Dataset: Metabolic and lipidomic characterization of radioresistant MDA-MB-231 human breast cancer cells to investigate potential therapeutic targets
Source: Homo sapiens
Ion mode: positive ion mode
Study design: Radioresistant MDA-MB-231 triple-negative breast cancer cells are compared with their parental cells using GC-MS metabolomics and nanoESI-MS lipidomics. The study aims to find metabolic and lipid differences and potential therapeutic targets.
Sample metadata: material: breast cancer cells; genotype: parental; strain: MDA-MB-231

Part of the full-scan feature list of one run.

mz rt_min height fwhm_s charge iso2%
1037.7 0.95 2.1e4 8 - -
688.8 0.95 1.9e4 3 - -
754.5 0.95 1.7e4 9 - -
893.5 0.95 1.7e4 1 - -
983.0 0.95 1.6e4 2 - -
809.0 0.95 2.6e4 2 - -
1042.8 0.95 1.9e4 1 - -
684.1 0.95 1.9e4 6 - -
897.0 0.95 1.7e4 2 - -
1015.4 0.95 1.7e4 7 - -
1072.6 0.95 1.7e4 1 - -
1057.5 0.95 1.6e4 2 - -
776.8 0.96 2.3e4 2 - -
832.9 0.96 2.1e4 8 - -
1032.0 0.96 1.9e4 1 - -
834.6 0.96 1.7e4 2 - -
612.3 0.96 1.7e4 2 - -
705.6 0.96 1.6e4 3 - -
745.5 0.96 1.6e4 1 - -
734.7 0.96 2.9e4 2 - -
809.5 0.96 2.4e4 5 - -
719.5 0.96 1.9e4 4 - -
522.0 0.96 1.6e4 3 - -
578.2 0.96 2.5e4 4 - -
757.7 0.96 2.0e4 5 - -
677.2 0.96 1.9e4 3 - -
792.4 0.96 1.9e4 6 - -
812.3 0.96 1.8e4 4 - -
734.2 0.96 1.8e4 1 - -
794.1 0.96 1.6e4 1 - -
687.3 0.97 2.0e4 14 - -
944.2 0.97 2.0e4 2 - -
775.4 0.97 1.9e4 16 - -
985.2 0.97 2.4e4 8 - -
610.7 0.97 2.4e4 2 - -
1042.0 0.97 2.1e4 10 - -
508.9 0.97 1.7e4 1 - -
707.5 0.97 1.7e4 5 - -
814.9 0.97 2.2e4 22 - -
798.6 0.97 2.1e4 7 - -
